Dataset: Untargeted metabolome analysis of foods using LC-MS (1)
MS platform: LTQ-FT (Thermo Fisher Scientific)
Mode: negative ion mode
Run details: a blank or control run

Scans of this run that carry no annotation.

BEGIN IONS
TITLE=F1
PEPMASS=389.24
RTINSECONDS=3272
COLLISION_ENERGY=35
283.07 108
292.88 164
323.37 55
325.21 102
331.37 71
339.21 128
342.88 338
343.74 101
345.20 153
346.24 54
347.78 78
352.98 273
359.54 62
371.27 999
END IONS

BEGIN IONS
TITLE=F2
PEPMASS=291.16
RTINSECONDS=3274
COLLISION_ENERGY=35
179.17 15
189.05 10
213.28 80
229.31 92
231.30 37
244.81 43
247.02 86
255.15 73
273.11 999
END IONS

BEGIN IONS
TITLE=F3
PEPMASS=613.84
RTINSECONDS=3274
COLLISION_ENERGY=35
371.25 220
423.31 195
470.13 97
477.47 74
517.56 583
553.34 101
556.04 74
567.07 274
567.77 709
569.86 659
584.24 204
594.73 169
595.65 999
596.51 106
END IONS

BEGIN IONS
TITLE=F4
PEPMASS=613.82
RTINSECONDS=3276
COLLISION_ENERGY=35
397.18 215
437.71 215
507.55 311
513.75 260
517.46 222
546.48 309
567.46 786
569.68 299
571.30 516
582.58 220
595.39 926
596.00 740
604.04 248
604.69 999
END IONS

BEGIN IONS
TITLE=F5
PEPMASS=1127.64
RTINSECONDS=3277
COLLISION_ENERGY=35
1002.76 999
1047.40 581
1106.83 936
END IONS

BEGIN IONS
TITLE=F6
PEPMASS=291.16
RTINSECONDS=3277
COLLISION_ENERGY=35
167.34 13
174.73 12
197.33 17
213.17 95
229.10 159
245.18 17
247.08 78
249.15 42
255.09 142
257.23 20
260.80 27
271.07 20
272.46 95
273.26 999
END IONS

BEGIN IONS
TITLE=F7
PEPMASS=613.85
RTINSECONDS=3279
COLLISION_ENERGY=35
410.15 195
412.87 192
472.91 999
517.61 171
549.96 233
552.93 180
567.93 761
569.55 628
583.36 972
590.87 248
595.31 733
595.95 996
604.41 507
613.69 333
END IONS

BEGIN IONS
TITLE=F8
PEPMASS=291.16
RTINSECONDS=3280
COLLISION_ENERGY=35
162.88 22
179.30 34
183.17 20
191.93 14
197.23 12
199.10 13
211.32 22
213.10 246
221.34 13
229.24 183
244.99 12
247.09 27
255.01 81
273.13 999
END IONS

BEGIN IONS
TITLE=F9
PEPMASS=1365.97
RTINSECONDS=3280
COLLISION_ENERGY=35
1087.58 999
END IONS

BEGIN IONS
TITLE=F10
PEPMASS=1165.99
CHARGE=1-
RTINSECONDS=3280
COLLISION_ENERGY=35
906.17 142
1006.03 999
1093.70 22
1105.53 102
1119.87 89
1121.75 83
1148.36 229
1166.04 50
END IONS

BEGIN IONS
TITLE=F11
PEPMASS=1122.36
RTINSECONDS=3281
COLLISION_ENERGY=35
1075.64 180
1085.77 999
END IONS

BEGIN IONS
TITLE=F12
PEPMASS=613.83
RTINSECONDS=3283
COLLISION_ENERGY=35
514.27 257
520.15 218
547.09 285
551.63 213
554.45 163
555.50 649
559.06 302
567.22 519
568.14 246
569.46 669
577.91 737
595.23 364
595.96 515
604.94 999
END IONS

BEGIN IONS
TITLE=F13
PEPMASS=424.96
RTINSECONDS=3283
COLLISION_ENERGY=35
179.10 42
254.93 37
282.20 64
335.26 42
367.00 70
379.06 279
381.06 165
387.26 234
388.25 63
394.00 59
397.32 61
407.20 999
408.81 53
415.58 187
END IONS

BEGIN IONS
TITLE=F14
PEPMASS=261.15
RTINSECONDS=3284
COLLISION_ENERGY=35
190.89 11
215.07 49
216.92 28
243.11 999
245.19 23
END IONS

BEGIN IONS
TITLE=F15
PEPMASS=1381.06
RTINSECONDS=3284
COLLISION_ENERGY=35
1274.59 999
1282.03 216
1362.45 672
1369.83 449
END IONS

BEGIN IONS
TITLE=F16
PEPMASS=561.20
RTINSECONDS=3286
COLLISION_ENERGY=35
249.93 201
424.93 221
432.83 194
465.29 195
486.66 225
489.94 200
493.00 164
514.40 256
515.10 999
515.89 408
525.00 320
542.72 506
543.67 558
552.41 323
END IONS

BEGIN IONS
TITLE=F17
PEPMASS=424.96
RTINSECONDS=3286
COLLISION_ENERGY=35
310.92 282
319.46 169
329.02 276
330.03 637
332.99 151
351.50 206
363.21 195
363.97 174
365.35 154
378.60 349
381.35 492
389.19 179
400.98 356
407.13 999
END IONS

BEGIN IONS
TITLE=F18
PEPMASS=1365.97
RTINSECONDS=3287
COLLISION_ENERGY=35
1263.86 422
1328.32 728
1357.91 999
END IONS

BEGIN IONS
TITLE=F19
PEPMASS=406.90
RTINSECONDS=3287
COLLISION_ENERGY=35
158.97 43
234.20 31
293.01 117
302.26 34
307.46 29
308.87 34
311.00 999
360.11 66
362.98 92
374.26 48
389.17 336
389.94 45
392.20 42
398.31 35
END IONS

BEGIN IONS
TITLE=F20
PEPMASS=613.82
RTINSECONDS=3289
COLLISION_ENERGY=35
395.98 273
412.73 453
484.39 362
505.23 419
511.21 324
512.09 576
520.43 900
521.19 317
560.39 909
567.14 373
577.68 658
582.41 571
595.55 999
596.35 724
END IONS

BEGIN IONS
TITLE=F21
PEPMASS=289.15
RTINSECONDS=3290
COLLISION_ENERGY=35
146.82 15
158.94 19
197.17 11
211.43 10
227.46 19
243.12 13
245.22 14
253.26 132
255.16 45
258.91 13
271.21 999
273.32 43
END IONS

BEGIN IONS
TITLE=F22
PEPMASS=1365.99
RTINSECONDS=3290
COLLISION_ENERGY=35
1206.06 999
END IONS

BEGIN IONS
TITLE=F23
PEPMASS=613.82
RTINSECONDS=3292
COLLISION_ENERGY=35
292.26 270
483.62 344
545.46 351
564.21 731
567.19 564
567.86 444
569.46 503
578.39 409
590.61 999
593.25 310
595.14 473
596.04 658
596.91 747
613.55 377
END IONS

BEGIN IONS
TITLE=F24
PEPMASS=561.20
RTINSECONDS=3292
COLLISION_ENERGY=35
313.33 184
468.24 470
471.33 277
472.41 222
494.58 262
495.89 184
498.19 209
508.30 198
514.78 677
517.61 572
519.23 184
542.75 675
543.95 999
552.05 344
END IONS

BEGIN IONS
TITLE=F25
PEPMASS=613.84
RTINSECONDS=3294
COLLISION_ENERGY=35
300.14 312
379.14 413
439.99 587
470.97 491
472.11 384
478.02 377
508.38 432
520.01 319
523.55 388
547.91 518
567.68 999
577.10 688
582.92 324
595.47 641
END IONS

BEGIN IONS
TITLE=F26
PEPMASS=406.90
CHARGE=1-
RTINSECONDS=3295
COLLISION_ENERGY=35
190.95 22
292.95 148
310.92 999
333.18 16
343.99 29
360.05 53
361.03 22
362.28 51
369.89 20
370.57 21
371.45 34
384.49 20
388.85 300
389.48 46
END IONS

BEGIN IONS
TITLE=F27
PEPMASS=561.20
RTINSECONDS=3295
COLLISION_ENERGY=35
230.23 229
359.42 162
447.31 277
461.18 186
468.81 192
498.66 223
502.87 214
515.30 909
517.72 337
526.13 274
530.54 156
531.28 648
542.89 999
544.03 205
END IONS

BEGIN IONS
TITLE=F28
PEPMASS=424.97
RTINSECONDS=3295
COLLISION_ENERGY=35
145.18 117
212.81 129
221.08 199
269.30 115
315.46 113
325.03 142
329.25 133
363.25 249
379.87 110
381.00 511
382.40 243
389.23 180
393.21 205
406.98 999
END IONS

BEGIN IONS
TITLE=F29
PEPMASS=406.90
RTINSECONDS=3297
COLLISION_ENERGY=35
275.07 21
293.03 116
294.20 17
302.33 24
311.00 999
327.14 26
339.07 20
360.76 93
362.25 24
363.59 50
370.17 16
371.03 32
377.15 16
389.15 342
END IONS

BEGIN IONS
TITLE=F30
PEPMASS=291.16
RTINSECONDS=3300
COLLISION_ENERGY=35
179.06 23
183.20 26
211.24 14
213.21 120
218.03 19
220.06 24
229.17 195
245.15 65
247.23 12
255.14 83
270.97 11
272.08 78
273.09 999
END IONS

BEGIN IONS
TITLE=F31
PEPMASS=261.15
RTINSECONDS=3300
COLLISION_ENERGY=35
198.90 16
214.95 24
216.97 38
220.86 13
224.92 15
231.01 14
243.12 999
244.01 19
245.08 21
END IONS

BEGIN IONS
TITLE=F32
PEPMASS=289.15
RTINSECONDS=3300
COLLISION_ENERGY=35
146.83 24
158.84 21
195.09 27
227.22 27
244.84 17
253.21 130
255.13 24
270.27 14
271.18 999
271.81 18
273.21 16
END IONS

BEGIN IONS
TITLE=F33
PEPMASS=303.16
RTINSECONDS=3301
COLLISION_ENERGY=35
162.94 10
173.19 14
181.10 13
186.99 11
223.41 23
228.98 10
241.24 35
243.24 13
257.16 22
267.08 90
269.31 23
285.26 999
303.15 14
END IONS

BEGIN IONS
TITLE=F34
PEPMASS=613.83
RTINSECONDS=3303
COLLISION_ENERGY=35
426.95 366
456.05 234
480.33 162
545.91 312
567.28 595
567.93 310
569.04 177
570.84 176
584.69 248
595.49 999
596.33 592
597.21 218
604.80 282
605.55 181
END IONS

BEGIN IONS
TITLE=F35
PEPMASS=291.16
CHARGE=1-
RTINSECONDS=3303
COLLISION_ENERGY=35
171.37 33
191.16 22
213.12 84
229.21 224
231.29 21
237.43 28
245.10 33
247.04 109
254.48 23
255.13 180
257.18 48
271.02 33
272.31 222
273.16 999
END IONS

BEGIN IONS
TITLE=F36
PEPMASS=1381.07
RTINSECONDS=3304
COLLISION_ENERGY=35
1351.20 999
END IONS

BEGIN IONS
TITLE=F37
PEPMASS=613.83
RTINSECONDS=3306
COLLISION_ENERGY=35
357.28 161
377.50 86
389.31 179
427.33 188
438.42 132
521.66 164
526.30 323
539.29 192
567.41 429
569.32 878
570.01 93
591.83 323
595.13 999
595.98 896
END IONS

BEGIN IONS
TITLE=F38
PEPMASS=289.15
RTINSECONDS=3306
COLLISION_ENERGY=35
146.86 22
213.04 12
217.16 27
227.10 24
245.12 12
247.15 16
253.20 177
271.19 999
273.12 33
END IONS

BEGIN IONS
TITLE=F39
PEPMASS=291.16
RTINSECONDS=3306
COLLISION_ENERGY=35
207.17 37
213.31 50
218.51 22
229.25 203
245.17 33
247.90 31
249.34 26
255.39 50
263.11 27
271.16 42
272.31 173
273.15 999
274.07 30
275.28 125
END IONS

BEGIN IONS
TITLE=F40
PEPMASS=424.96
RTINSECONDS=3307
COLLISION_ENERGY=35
278.82 466
281.87 410
291.32 276
311.82 261
327.05 256
362.10 331
367.81 387
370.11 235
378.51 990
379.19 524
380.26 400
381.07 999
389.30 287
407.17 766
END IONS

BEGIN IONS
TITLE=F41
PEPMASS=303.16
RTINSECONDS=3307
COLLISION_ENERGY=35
187.04 17
191.25 11
215.08 24
222.95 12
243.31 13
257.17 18
259.06 45
267.29 62
285.18 999
286.21 20
END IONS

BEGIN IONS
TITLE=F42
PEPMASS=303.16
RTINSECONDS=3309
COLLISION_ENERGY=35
187.24 26
207.14 12
230.92 19
241.32 19
257.05 36
258.96 86
267.25 79
269.19 34
275.25 27
285.15 999
285.96 27
287.15 37
288.23 12
295.01 10
END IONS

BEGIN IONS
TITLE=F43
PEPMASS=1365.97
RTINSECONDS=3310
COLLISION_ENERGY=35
1212.64 999
1327.79 554
END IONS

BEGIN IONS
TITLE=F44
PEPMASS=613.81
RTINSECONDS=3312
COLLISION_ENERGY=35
428.11 737
449.81 470
502.99 999
542.83 345
545.07 450
566.93 914
570.28 570
576.87 998
577.96 961
594.00 452
595.21 760
596.00 430
596.68 367
604.90 585
END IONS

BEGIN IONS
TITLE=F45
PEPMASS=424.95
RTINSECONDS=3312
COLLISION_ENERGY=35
214.92 86
325.23 171
341.09 176
356.09 93
356.74 260
378.26 283
379.30 386
381.30 95
384.90 101
386.62 205
397.09 94
402.57 104
406.32 231
407.20 999
END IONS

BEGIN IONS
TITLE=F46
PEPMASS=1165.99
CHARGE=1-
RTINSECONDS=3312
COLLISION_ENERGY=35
1006.30 999
1156.68 115
END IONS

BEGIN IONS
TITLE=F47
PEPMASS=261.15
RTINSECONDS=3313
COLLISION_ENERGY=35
97.01 14
200.89 13
203.20 17
204.99 25
215.06 45
217.11 67
232.03 11
241.42 14
243.10 999
243.79 53
245.32 17
261.03 14
END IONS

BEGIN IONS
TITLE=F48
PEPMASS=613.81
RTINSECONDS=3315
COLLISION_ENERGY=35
357.58 515
360.57 316
539.36 316
543.79 295
549.09 401
560.22 250
567.08 268
568.08 972
569.33 999
573.65 406
595.19 704
596.35 761
598.13 489
604.32 279
END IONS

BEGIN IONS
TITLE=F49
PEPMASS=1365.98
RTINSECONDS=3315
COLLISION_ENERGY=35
1365.88 999
END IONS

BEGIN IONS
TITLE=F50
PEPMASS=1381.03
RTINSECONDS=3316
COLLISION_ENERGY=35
1085.09 380
1123.04 360
1348.39 999
END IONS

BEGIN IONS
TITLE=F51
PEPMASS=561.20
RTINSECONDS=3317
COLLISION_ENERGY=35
363.20 156
399.25 173
419.92 179
430.59 477
442.45 190
458.04 207
488.20 243
498.05 278
504.18 401
515.39 659
517.21 461
524.05 153
543.16 999
552.70 153
END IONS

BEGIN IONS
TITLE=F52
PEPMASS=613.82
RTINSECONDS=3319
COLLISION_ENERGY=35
457.23 123
517.18 589
523.90 194
528.81 174
532.29 270
545.36 118
567.13 402
568.33 126
568.98 133
577.33 397
594.58 243
595.22 999
596.11 766
603.74 238
END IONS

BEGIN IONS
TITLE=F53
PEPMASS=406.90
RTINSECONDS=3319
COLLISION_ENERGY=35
208.86 18
257.12 25
288.69 16
292.99 205
310.93 999
312.98 17
333.10 24
343.20 36
360.13 56
361.32 68
362.83 28
372.37 23
389.11 498
391.04 29
END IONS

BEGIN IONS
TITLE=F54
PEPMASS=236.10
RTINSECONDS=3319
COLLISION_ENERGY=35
126.33 20
128.07 212
145.93 59
148.05 75
161.89 46
165.17 18
172.15 999
191.92 51
192.71 13
193.90 69
217.89 74
219.03 59
END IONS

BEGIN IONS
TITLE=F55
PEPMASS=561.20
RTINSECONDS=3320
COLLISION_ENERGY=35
314.83 108
445.97 129
455.74 95
463.32 97
488.00 149
489.17 162
498.27 210
515.00 999
516.13 117
523.64 160
537.90 211
540.92 122
542.79 772
543.48 156
END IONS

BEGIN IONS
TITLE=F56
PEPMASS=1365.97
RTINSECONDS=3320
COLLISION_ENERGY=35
1205.86 449
1240.29 999
END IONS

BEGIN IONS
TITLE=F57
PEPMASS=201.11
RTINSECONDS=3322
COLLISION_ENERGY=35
131.10 18
136.95 22
138.99 999
157.06 128
162.91 13
183.09 343
183.83 21
184.92 60
END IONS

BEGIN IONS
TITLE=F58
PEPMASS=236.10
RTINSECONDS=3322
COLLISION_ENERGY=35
79.92 51
94.08 55
125.93 11
127.90 90
146.04 55
172.16 999
180.19 24
182.74 14
191.89 87
201.02 32
217.89 26
END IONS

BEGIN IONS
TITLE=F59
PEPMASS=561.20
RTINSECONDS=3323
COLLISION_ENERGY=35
377.07 94
437.99 106
453.09 98
465.26 251
471.44 155
503.36 285
515.07 424
523.11 105
525.45 372
526.42 106
543.08 999
543.89 197
552.09 287
552.87 213
END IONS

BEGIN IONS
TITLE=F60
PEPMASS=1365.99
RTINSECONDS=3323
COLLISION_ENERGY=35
1076.44 999
END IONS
